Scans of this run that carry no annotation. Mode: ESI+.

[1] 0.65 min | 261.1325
mz,intensity
113.0451,7
137.0944,7
141.0558,12
143.1031,8
143.1261,7
145.0528,8
146.0206,10
147.0419,9
147.1114,9
148.0349,9
152.1114,7
154.9462,8
156.0806,10
163.0555,9
170.0794,9
171.0596,11
177.0844,12
185.0457,8
188.0303,10
191.1185,11
198.0695,9
198.1105,10
199.0922,8
203.0595,16
204.0612,8
207.0625,8
209.1161,9
221.0452,8
228.0933,10
242.1245,9
243.1526,10
244.0852,7
246.0375,9
246.0713,7
257.1256,9
261.1301,100

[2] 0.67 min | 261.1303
mz,intensity
86.0949,10
98.9772,7
100.0457,5
102.0562,6
109.0588,7
110.9777,4
122.1042,4
127.0368,6
130.0889,5
132.1018,4
133.0720,5
136.9310,4
141.0623,5
144.0957,6
154.9601,4
155.0378,9
157.0282,5
167.0739,8
170.0474,4
175.0259,6
188.0425,4
196.0855,4
200.0976,5
203.0854,5
213.9580,8
214.0701,4
225.1098,4
233.0747,6
236.9758,5
242.1186,4
243.1289,4
261.1297,100

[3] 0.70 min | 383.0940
mz,intensity
116.0678,7
137.0279,7
141.0619,9
151.0477,12
157.0893,9
166.0190,7
175.1541,12
184.1812,10
186.0896,10
188.0582,9
200.0963,8
206.0677,8
214.1254,14
219.1036,7
225.0755,8
229.0146,9
231.0452,7
235.9196,7
235.9720,9
238.0333,10
249.0482,9
249.1277,11
251.1401,7
252.0773,20
252.1643,7
256.0627,8
271.0905,8
280.0835,7
281.1160,9
289.0634,7
297.1517,15
339.0606,10
380.1940,8
381.1180,8
381.2220,15
383.0968,100

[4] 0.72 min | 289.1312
mz,intensity
79.0507,6
94.0581,5
124.1055,6
130.0739,5
132.0825,5
143.1191,6
157.0836,91
158.0874,13
159.0818,5
161.0171,6
167.0707,10
168.0332,5
169.0633,5
172.0587,5
182.9813,6
183.2139,5
190.9853,5
191.0429,5
192.0656,6
199.0380,6
200.0982,5
208.0333,5
212.0719,12
219.1218,7
222.0525,6
227.1759,9
230.0819,20
231.0827,5
246.0648,5
247.0385,5
256.1089,5
258.0598,5
270.0591,5
278.0797,7
281.1403,8
289.1273,100

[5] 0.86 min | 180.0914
mz,intensity
118.0421,7
119.0836,8
123.0071,6
125.0942,22
126.0422,13
126.0977,6
134.1062,6
135.0524,7
143.1074,6
145.0300,6
145.0501,8
149.0544,7
150.0415,7
157.0521,9
157.9831,13
162.0829,13
163.0436,4
163.1314,7
170.9245,8
171.0848,100
175.0302,7

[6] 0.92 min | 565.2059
mz,intensity
132.0809,5
146.0593,13
146.0982,6
147.0510,8
165.0450,6
166.0475,6
173.1262,6
180.0896,11
184.9942,8
188.0675,72
204.0602,6
205.0986,100
206.0994,7
224.1063,6
243.0927,5
244.8858,9
245.0969,6
249.0423,5
250.9649,10
267.1261,8
287.0805,8
290.9735,10
303.0402,8
311.0092,6
311.0923,6
352.1071,5
361.1272,7
379.1113,7
403.1320,12
421.9954,5
445.1974,6
447.1154,7
461.5536,8
465.1506,6
547.2360,12
562.2380,6

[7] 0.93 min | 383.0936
mz,intensity
98.0263,8
107.0475,6
119.0444,6
121.0979,5
125.1079,6
126.0552,8
141.0905,9
157.0813,5
159.0902,7
165.0252,8
165.0923,6
178.0905,6
183.0984,24
188.0655,14
191.0836,10
193.0612,9
195.0642,7
204.0587,6
205.1018,5
206.0701,9
220.0345,6
223.0967,24
223.1491,5
224.0995,6
225.1119,40
242.0580,7
244.0817,7
246.1454,6
273.1140,7
285.0917,8
295.0193,6
299.1706,7
300.8371,8
315.1306,8
333.0716,6
383.0921,100

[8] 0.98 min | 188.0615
mz,intensity
90.9475,7
98.0569,7
115.0560,15
117.0592,6
118.0627,9
125.0955,7
127.0758,15
135.9491,8
141.1054,8
142.0699,6
143.0742,21
144.0414,5
144.0818,38
145.9279,5
146.0601,100
146.9886,6
147.0544,6
152.1133,9
155.0345,6
156.0913,6
163.9759,6
169.0155,7
169.0867,5
170.0572,7
171.0742,6
171.1037,6
173.0805,10

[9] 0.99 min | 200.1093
mz,intensity
93.0661,5
107.0437,6
115.0546,7
117.0752,5
123.0425,11
124.0467,7
125.0201,12
131.0279,5
133.0229,5
137.0947,6
139.0395,5
140.0467,78
140.0691,6
141.0638,5
144.9194,5
146.0937,6
151.0672,8
155.0130,5
155.0713,44
156.0779,8
157.9928,5
158.0562,6
158.9624,5
159.9716,5
166.0615,6
167.0742,7
171.0473,6
171.0900,7
181.0107,5
181.0499,11
181.0892,27
182.0873,11
182.1173,6
192.0567,7
197.0322,5
200.1064,100

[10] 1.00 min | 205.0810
mz,intensity
85.0275,2
86.0938,3
99.0417,2
109.0214,2
117.0512,3
118.0666,6
121.0221,2
124.1143,2
127.0300,2
130.0625,5
132.0781,4
137.0928,2
142.0639,2
143.0688,3
144.0570,2
144.0821,5
145.0821,2
146.0597,21
147.0422,5
147.0602,4
148.9851,2
155.0353,5
159.0908,10
159.1105,3
160.0740,2
160.0913,2
169.0855,2
170.0601,6
171.0638,2
187.0788,2
188.0708,100
189.0753,6
191.2067,2
193.0789,2
203.0569,3
205.0838,16

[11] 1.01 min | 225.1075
mz,intensity
90.9479,6
99.0410,6
111.0422,17
136.0409,7
138.0320,8
139.0741,10
151.0777,6
151.1073,6
152.1033,6
159.9702,6
163.1126,9
178.0994,7
179.0886,10
181.0510,7
181.0860,6
182.9846,8
183.0446,12
183.9892,12
185.9674,5
189.1196,6
190.1329,9
203.0580,11
207.9832,8
209.1527,11
225.1092,100

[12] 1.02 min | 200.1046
mz,intensity
93.0408,8
95.0462,16
96.0503,8
107.0478,22
108.9559,7
111.0323,8
113.0618,9
115.0743,6
116.9775,12
118.0297,6
125.0164,8
125.0918,6
132.0676,6
135.0759,11
135.9399,6
136.0903,12
139.0761,6
140.0450,94
140.0726,6
141.0593,8
150.0729,5
153.0868,6
155.0273,7
155.0720,55
158.0010,5
159.0151,8
167.0618,7
170.0751,7
173.0843,20
181.0512,11
181.0827,13
182.0792,7
183.0980,6
184.1008,6
187.0253,8
200.1062,100

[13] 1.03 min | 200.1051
mz,intensity
79.0529,3
93.0608,6
96.0467,5
107.0516,4
107.0877,8
117.9369,4
123.0452,6
123.0787,3
125.0195,5
135.0773,5
136.0827,5
140.0208,4
140.0468,23
141.0368,8
148.0466,3
150.0626,5
155.0732,11
158.0794,4
163.1143,5
174.0891,9
181.0444,8
181.0829,14
181.9856,4
182.9643,3
183.1051,12
184.0421,6
187.0583,4
188.0533,5
200.1055,100

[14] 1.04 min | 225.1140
mz,intensity
85.0617,6
107.0818,9
133.0126,9
133.0306,9
136.9276,6
137.0574,8
139.0462,8
141.9607,7
149.0599,7
159.9492,11
163.0102,6
163.1124,5
171.0057,11
172.0436,13
178.0951,12
183.0708,7
183.9248,6
189.0507,7
190.0834,7
191.1294,9
196.0989,6
197.1172,9
199.0356,8
206.0431,7
207.1444,9
209.1490,10
211.0900,10
223.0935,8
225.1100,100

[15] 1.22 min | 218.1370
mz,intensity
86.0615,5
99.0417,8
101.0475,5
107.0429,4
111.0875,5
123.0799,10
125.0553,4
127.0752,9
133.0739,5
139.0724,4
142.0965,3
153.0209,5
154.9704,4
155.0855,5
155.1020,4
157.0867,4
165.0823,8
165.8990,3
166.0894,5
167.1086,10
171.0044,5
171.1533,5
174.0797,4
181.0755,6
182.0855,5
183.0662,3
183.1008,100
184.1080,10
187.0382,3
195.9599,6
201.0379,4
201.1131,7
212.2114,3
218.1394,4

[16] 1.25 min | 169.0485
mz,intensity
84.9578,6
99.0406,6
107.0843,12
109.0615,13
110.0667,5
121.0262,4
123.0745,4
124.0782,5
126.0292,8
131.9759,4
136.9251,6
141.0519,36
141.1283,4
145.0347,5
149.9682,5
151.0784,14
158.9869,5
164.0238,4
166.0447,6
169.0503,100

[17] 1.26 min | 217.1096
mz,intensity
95.0476,6
99.0410,15
127.0759,3
128.0702,4
135.0832,3
141.0629,4
141.0879,6
150.0616,4
152.0642,4
152.1418,5
155.1022,11
157.0833,5
159.1247,3
161.0647,3
165.0968,8
172.0189,4
176.9863,3
181.0854,7
182.0987,3
183.1019,100
184.0503,4
184.1075,4
185.1162,4
190.1253,3
198.0882,4
199.0968,13
200.1281,3
201.1129,5
202.1119,3
205.0903,5
212.9814,3
213.0193,4
215.0186,3
217.1062,18

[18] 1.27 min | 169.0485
mz,intensity
79.0500,5
95.0101,4
95.0458,4
109.0271,4
110.0061,7
111.0061,8
111.0464,4
125.0329,8
126.0313,16
126.9519,4
129.0573,4
140.0758,4
141.0503,43
142.0589,6
151.0731,12
165.9704,4
167.1075,4
169.0496,100

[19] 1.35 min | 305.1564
mz,intensity
98.9755,5
104.0709,6
123.0462,7
137.0595,70
142.0824,6
143.0727,8
145.0641,5
149.0632,8
149.1006,5
151.0418,7
158.0896,6
165.0533,8
168.1070,6
176.9892,7
181.0537,6
182.0763,4
183.0927,9
200.0016,7
211.0672,6
217.0535,5
218.0163,5
227.0717,4
242.1430,4
248.1445,4
249.1348,6
268.1180,7
269.1395,4
271.1521,4
273.1088,14
277.0935,4
299.0490,4
303.1199,6
303.1483,8
305.1595,100

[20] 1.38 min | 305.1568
mz,intensity
85.0277,5
86.0586,6
89.0582,5
122.0358,13
136.0404,5
137.0583,87
138.0603,25
151.0357,5
165.0551,5
165.0928,6
172.0576,6
175.0303,3
189.1236,4
198.0661,4
203.0129,4
225.0320,5
229.0766,4
237.0870,5
242.0892,4
247.0707,7
249.1619,5
252.0741,4
261.0477,7
265.0655,5
273.0937,5
274.1299,6
277.8623,5
283.0360,5
285.1790,4
286.1349,4
287.0993,5
290.9296,4
303.1368,6
305.1585,100

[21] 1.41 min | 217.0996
mz,intensity
81.0667,6
85.0298,5
85.0686,5
95.0828,5
99.0407,13
109.0632,6
117.0683,8
123.0814,13
127.0738,12
139.0751,8
144.0790,27
150.0031,5
152.1472,6
155.0879,4
155.1058,5
156.1062,10
157.0797,5
158.1149,5
165.0683,7
165.0938,10
170.1572,5
171.1006,6
172.9395,5
181.0479,8
181.0858,11
183.0632,4
183.1020,100
184.1029,8
192.9982,6
199.0916,8
199.1231,10
201.0887,9
201.1120,16
201.1386,4
213.9684,5
217.1002,38

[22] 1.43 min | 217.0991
mz,intensity
86.0930,4
93.0710,4
97.0608,6
99.0417,6
115.0541,4
118.9425,5
123.0527,4
127.0764,7
137.0855,7
139.1104,5
141.0947,7
144.0236,8
144.0790,49
144.1820,8
145.0850,5
152.1443,7
153.0903,7
155.1078,4
160.9995,5
163.0744,6
165.0921,8
168.0171,9
169.0294,4
170.1542,4
171.0296,6
172.0625,5
172.0892,5
173.1298,9
181.0827,8
183.1024,100
184.0466,5
188.9955,5
198.0576,6
199.0941,5
201.1169,8
217.1029,35

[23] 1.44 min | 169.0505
mz,intensity
79.0517,1
81.0680,1
85.0619,1
109.0272,7
109.0524,1
109.0638,1
110.0368,1
111.0042,3
111.0423,1
123.0384,1
123.0778,2
123.1166,1
124.1132,1
125.0658,1
126.0056,1
126.0299,11
127.0345,2
133.0620,1
141.0533,39
141.1763,1
142.0592,1
144.0432,1
147.9331,1
151.0340,2
151.0760,2
152.1038,1
154.0266,2
158.0598,1
167.0304,1
169.0494,100

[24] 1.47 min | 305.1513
mz,intensity
81.0757,2
93.0321,3
116.0715,3
121.0687,3
122.0383,2
128.0474,3
137.0602,100
138.0598,12
140.0328,3
142.9993,3
147.0334,3
153.0811,3
160.0977,3
161.0594,3
165.1241,2
171.0303,2
179.1268,2
183.0840,2
190.0871,2
193.9909,2
197.0801,4
210.0742,2
213.0914,5
217.0556,3
227.0410,3
241.0859,4
251.0553,4
265.1411,2
271.1247,2
273.1125,7
274.1152,4
280.9978,3
282.1826,2
285.1167,2
293.1063,3
303.1428,3

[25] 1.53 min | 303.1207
mz,intensity
89.0579,2
101.0557,1
122.0363,8
125.0915,3
128.0690,2
137.0593,100
138.0628,10
139.0766,2
149.0561,2
151.0806,2
153.0632,3
158.0161,3
159.0750,2
161.0937,2
167.9128,2
177.0586,2
181.0731,2
182.0682,3
185.1022,2
205.0831,2
207.0417,2
209.0870,2
213.0935,1
216.0711,2
229.0060,2
241.0815,7
242.0913,5
243.0518,2
253.0652,2
273.1128,7
274.1158,2
281.0823,2
284.1848,1
285.0578,2
286.1976,1
301.1841,2

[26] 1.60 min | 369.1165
mz,intensity
116.0684,10
130.0847,6
134.0219,11
137.0604,6
139.0482,13
145.0612,10
156.9697,8
165.0224,6
171.0970,10
183.0966,12
184.0835,7
185.0405,8
187.0645,6
188.0901,7
204.0567,9
204.0816,12
207.0735,6
219.0672,7
232.1031,6
253.1232,6
264.0513,8
265.0472,6
277.0888,7
282.1336,8
289.9465,7
297.0570,11
303.1491,9
304.1031,10
317.0944,7
322.1437,7
326.1944,8
349.2112,7
349.2729,6
367.0834,7
367.2148,10
369.1182,100

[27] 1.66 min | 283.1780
mz,intensity
84.0423,32
89.0579,87
96.0508,29
101.0585,54
102.9676,29
108.0830,38
122.0693,35
131.0381,42
133.0845,55
145.0992,30
153.0109,33
163.0480,35
164.0224,33
166.9649,36
177.0120,29
177.1088,99
178.1154,42
181.0872,29
185.0497,29
195.1189,29
206.1582,32
210.0713,42
220.1029,41
223.1056,30
224.1688,30
225.0949,100
236.1961,61
241.0136,41
255.9634,33
258.0671,99
261.0506,38
264.1037,35
267.0890,35
270.0846,41
273.1632,35
281.1386,30

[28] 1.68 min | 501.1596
mz,intensity
95.0836,9
121.0401,8
124.0750,8
137.0603,47
153.0577,20
156.0137,10
179.0659,8
180.0752,8
183.0673,8
185.0764,20
192.9702,8
196.0572,7
204.0077,10
215.0461,8
233.0540,7
246.0811,10
251.1236,11
252.1114,8
261.1367,9
265.0630,7
270.0591,8
275.0273,7
304.1331,9
311.0685,10
313.2086,7
323.1580,10
331.0499,8
337.0771,10
340.0907,12
369.1323,11
396.1129,8
433.0504,7
483.1181,10
499.1237,17
499.1707,7
501.1604,100

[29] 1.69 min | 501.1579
mz,intensity
102.0516,8
137.0580,48
148.0756,10
153.0543,8
155.0760,9
168.9949,7
178.0505,10
185.0762,9
186.0821,7
216.0409,9
241.1122,7
251.0203,8
257.0707,9
272.1263,12
273.1122,11
275.0642,9
277.0610,12
278.0459,9
283.1520,8
289.0882,7
299.1257,7
303.1214,11
305.0793,7
310.0932,7
317.0786,9
325.0728,7
334.1902,9
355.0667,7
392.0852,7
402.1282,8
414.0918,7
417.0860,8
427.0046,8
432.0318,8
499.1192,7
501.1610,100

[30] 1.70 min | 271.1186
mz,intensity
91.0519,8
130.0794,4
136.0573,8
139.0475,7
144.0679,7
147.0627,6
149.0583,6
156.0785,4
158.0715,5
165.0686,4
169.0492,5
171.0794,5
175.0692,7
178.0882,5
184.0888,6
186.0638,6
186.1023,6
191.1123,9
193.0543,5
194.0595,8
202.0430,6
211.0811,9
212.0723,12
213.0824,7
213.1328,6
215.1117,5
225.0697,9
228.1109,31
235.0802,5
236.0903,5
241.0646,5
242.0799,6
245.0341,7
249.0415,7
257.0831,6
271.1188,100

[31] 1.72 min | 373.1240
mz,intensity
90.9215,9
120.0879,7
127.0536,7
137.0607,8
166.0841,6
170.0916,8
171.0994,10
178.1237,7
183.0304,7
183.0676,7
187.1083,18
202.0638,9
203.0556,7
211.0734,12
212.9827,7
224.0597,6
231.0993,7
237.0063,6
254.1469,7
256.1690,15
279.0664,7
284.0017,6
288.0732,8
289.9881,7
291.0969,7
302.1126,6
307.0855,8
312.0980,6
321.1395,6
332.0594,7
349.0114,7
356.1260,6
371.1295,7
371.1812,8
371.2137,7
373.1273,100

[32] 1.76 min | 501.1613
mz,intensity
124.0028,11
124.0751,7
137.0589,25
140.0375,13
151.0319,8
169.1334,8
180.0983,7
181.0416,10
197.1268,10
209.0630,8
212.0660,9
223.0781,10
241.1499,16
249.0737,14
251.1227,17
253.0900,7
255.0676,8
258.1534,7
283.1597,13
316.1162,8
317.1017,8
318.0831,8
323.1345,9
325.1114,12
330.1061,9
331.1047,8
338.0983,9
357.0345,10
358.0311,8
369.1029,10
386.0516,9
405.1187,13
481.1492,9
498.2485,12
499.2697,14
501.1542,100

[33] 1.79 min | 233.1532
mz,intensity
85.0364,4
95.0463,4
118.0489,9
137.0583,4
145.0492,3
155.1347,4
163.0668,3
167.0002,4
168.0803,4
170.0990,3
170.1571,3
178.0401,4
182.1263,3
183.0648,5
183.1023,4
185.0288,4
185.0800,3
187.0204,4
193.0379,5
200.0688,4
202.0443,8
206.0569,4
209.1157,3
210.0471,3
211.0271,6
211.0548,100
212.0598,4
215.0438,3
215.1309,5
218.8808,3
219.0182,3
220.0197,3
220.0570,6
223.0707,4
226.0852,3
233.1493,20

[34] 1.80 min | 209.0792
mz,intensity
88.0124,10
95.0503,7
109.0563,7
109.0896,7
110.9702,10
125.9858,8
146.0039,8
148.0509,7
149.0510,8
154.0744,6
157.0128,8
162.0951,6
167.0724,6
173.0686,6
178.0572,8
181.0861,7
188.0634,9
190.0687,8
190.0903,6
191.0344,6
192.0640,8
193.0672,6
196.0376,8
209.0797,100

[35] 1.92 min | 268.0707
mz,intensity
97.0305,63
99.0444,63
116.1021,50
116.9621,89
117.0704,66
120.0446,92
125.0940,61
128.9877,87
134.9743,47
138.0956,84
142.0868,63
144.1307,63
146.9377,47
147.0900,63
147.1119,47
153.0541,74
157.0706,68
180.1060,68
181.0484,47
185.0829,45
193.0905,55
209.0749,61
209.1082,66
220.1017,53
221.0706,100
221.1693,66
227.9728,47
233.0723,87
235.0020,61
239.0951,53
242.0664,68
249.1207,55
251.1426,50
258.1108,79
259.0642,71
261.0896,82

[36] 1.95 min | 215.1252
mz,intensity
83.0470,4
98.0570,4
99.0399,5
108.0430,4
108.0908,4
121.0325,5
123.0785,4
123.1113,4
127.1062,4
136.0751,5
139.0643,4
150.9691,4
151.1148,5
154.1116,5
155.0676,5
160.9908,4
163.0759,8
164.0694,5
169.0718,4
170.0804,5
175.0241,5
175.1052,4
177.0074,4
180.1105,4
181.0881,5
183.0316,7
189.0862,4
190.0244,4
195.0833,4
196.1013,7
196.1209,4
197.1182,13
198.1399,7
203.0214,5
204.0515,5
215.1250,100

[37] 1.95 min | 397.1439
mz,intensity
114.0496,8
127.0372,11
138.0356,13
153.0262,11
153.0486,7
159.0753,8
165.0668,5
167.0698,77
177.9962,6
183.0822,7
196.0499,9
197.0807,9
202.0540,6
209.0795,19
210.0763,6
215.0412,6
219.0238,7
219.0551,10
224.0926,8
226.1135,5
232.0669,9
234.0862,11
235.0906,5
236.1337,5
243.0841,7
266.0841,5
271.0586,7
303.0713,7
314.1523,7
333.1418,9
345.1419,13
379.1891,6
381.1296,6
395.1363,29
395.2304,9
397.1453,100

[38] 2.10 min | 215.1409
mz,intensity
87.0408,5
87.0548,4
95.0904,14
98.0633,7
99.0455,7
126.0883,6
127.0712,6
136.1131,5
137.0974,4
139.0789,13
142.1254,5
144.0817,11
146.9927,6
148.0879,4
153.0491,4
154.1232,13
155.1041,43
156.1066,5
163.0801,6
170.1168,6
179.0205,7
184.0737,6
189.1163,5
198.1342,10
199.0476,6
199.1530,5
204.9771,4
215.1379,100

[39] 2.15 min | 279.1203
mz,intensity
84.0778,6
86.0961,6
99.0420,6
111.0772,5
121.0642,5
125.0983,7
136.0596,20
137.0930,5
139.0764,6
148.0628,4
151.0660,6
159.0769,7
160.9883,5
165.0827,5
170.1161,6
181.0465,5
185.0889,8
188.0472,4
189.1254,6
191.0193,4
191.0970,7
200.1373,4
206.1385,6
217.0647,8
225.1499,7
230.0833,8
237.0285,6
243.1488,8
244.0643,7
245.1151,7
259.0215,6
260.1820,7
261.1133,5
277.0358,7
277.1629,5
279.1233,100

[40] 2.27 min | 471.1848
mz,intensity
83.0080,3
123.0443,6
155.0674,7
165.0582,3
177.1098,4
181.0490,10
183.0587,3
191.0703,5
195.0620,3
195.1095,3
210.0817,4
212.1072,3
226.1092,3
227.1373,4
228.1264,3
232.0729,4
234.0830,7
235.0899,4
240.1068,3
243.0857,8
243.1351,3
259.0768,6
260.0816,3
263.1120,3
273.0345,3
305.1107,3
307.1164,4
310.1167,3
325.0636,4
398.6945,3
430.6660,3
436.2545,4
456.1537,4
468.1693,4
469.1646,14
471.1836,100
